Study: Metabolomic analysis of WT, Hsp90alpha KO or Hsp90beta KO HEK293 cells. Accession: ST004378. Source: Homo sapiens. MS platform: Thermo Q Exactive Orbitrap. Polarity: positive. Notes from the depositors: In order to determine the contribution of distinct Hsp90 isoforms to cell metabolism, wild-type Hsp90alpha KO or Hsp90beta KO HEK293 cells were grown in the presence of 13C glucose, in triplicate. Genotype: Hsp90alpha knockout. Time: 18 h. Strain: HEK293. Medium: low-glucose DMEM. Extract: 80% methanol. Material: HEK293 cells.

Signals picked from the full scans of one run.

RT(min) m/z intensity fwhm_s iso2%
10.03 117.102 6.7e4 26 -
10.03 202.122 6.5e4 12 -
10.03 491.058 6.4e4 5 -
10.03 193.064 6.0e4 7 -
10.03 193.143 5.0e4 13 -
10.03 220.093 5.0e4 7 -
10.03 113.107 4.9e4 12 -
10.03 195.122 4.8e4 14 -
10.03 156.113 4.7e4 13 -
10.03 168.123 4.6e4 10 -
10.03 211.012 4.6e4 5 -
10.03 127.050 4.5e4 12 -
10.03 230.027 4.4e4 11 -
10.05 594.090 2.5e5 6 -
10.05 84.044 2.3e5 5 -
10.05 304.161 1.7e5 10 -
10.05 447.121 1.5e5 7 -
10.05 507.053 1.5e5 7 -
10.05 219.047 1.2e5 7 -
10.05 578.095 1.0e5 6 -
10.05 398.003 8.4e4 6 -
10.05 681.155 8.1e4 6 -
10.05 452.143 7.4e4 5 -
10.05 264.107 7.2e4 25 -
10.05 135.055 6.1e4 14 -
10.05 572.135 5.2e4 7 -
10.05 596.086 4.8e4 6 -
10.05 361.207 4.6e4 6 -
10.05 731.120 4.6e4 5 -
10.05 400.028 4.5e4 6 -
10.05 413.997 3.9e4 7 -
10.07 360.055 3.2e5 7 -
10.07 757.081 2.2e5 7 -
10.07 697.150 1.6e5 8 -
10.07 719.104 1.4e5 6 -
10.07 108.011 1.0e5 8 -
10.07 171.095 8.5e4 24 -
10.07 176.037 8.0e4 8 -
10.07 795.057 7.5e4 5 -
10.07 759.077 6.6e4 5 -
